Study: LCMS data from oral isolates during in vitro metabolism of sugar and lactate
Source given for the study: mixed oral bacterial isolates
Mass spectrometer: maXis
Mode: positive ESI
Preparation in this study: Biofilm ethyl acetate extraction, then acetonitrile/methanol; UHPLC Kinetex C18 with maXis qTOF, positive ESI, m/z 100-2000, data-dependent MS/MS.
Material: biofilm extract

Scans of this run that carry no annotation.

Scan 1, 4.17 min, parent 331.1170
331.116=100
313.106=19
295.101=15
303.124=15
267.095=14
285.112=12
164.945=11
289.062=10
297.097=10
314.120=10

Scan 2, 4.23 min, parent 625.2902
622.028=100
433.163=89
387.156=48
623.031=47
434.169=36
303.118=35
241.035=30
177.020=30
195.033=27
476.004=21

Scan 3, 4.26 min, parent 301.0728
301.072=100
283.105=6
246.268=4
285.105=4
164.068=3
177.095=3
226.023=3
146.070=3
73.888=3
198.115=3

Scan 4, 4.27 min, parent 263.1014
263.103=100
202.051=26
130.999=18
130.064=17
146.058=15
220.058=15
245.090=15
219.015=14
202.084=14
158.060=14

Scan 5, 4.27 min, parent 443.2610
233.126=100
251.135=49
234.125=17
252.137=6
308.051=6
383.929=6
233.170=5
297.192=5
211.139=5
235.103=5

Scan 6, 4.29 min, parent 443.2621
233.126=100
251.134=28
234.128=19
170.055=12
252.136=10
211.146=10
441.300=9
316.054=9
222.949=8
261.072=8

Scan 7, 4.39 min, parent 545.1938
301.072=100
302.074=30
303.069=12
245.132=7
267.110=6
226.026=4
300.699=4
269.138=4
359.163=4
248.034=4

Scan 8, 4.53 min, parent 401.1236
401.123=100
267.110=29
290.091=23
319.099=23
301.072=22
120.080=18
343.087=18
277.105=13
245.130=12
103.055=12

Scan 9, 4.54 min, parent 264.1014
264.101=100
245.127=37
138.056=18
160.052=17
154.074=15
124.040=14
177.025=12
169.003=11
120.081=11
136.008=11

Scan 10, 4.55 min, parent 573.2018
347.090=100
319.097=88
329.082=30
301.087=29
348.089=23
527.194=20
313.105=16
320.097=13
302.088=11
327.141=11

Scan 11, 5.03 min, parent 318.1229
318.123=100
182.082=13
171.091=12
274.142=6
272.126=5
183.035=5
267.159=5
111.080=5
181.073=5
273.120=5

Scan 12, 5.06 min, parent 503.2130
229.096=100
503.216=48
184.076=42
183.092=38
356.161=36
301.072=21
159.097=16
188.068=15
185.073=15
328.163=14
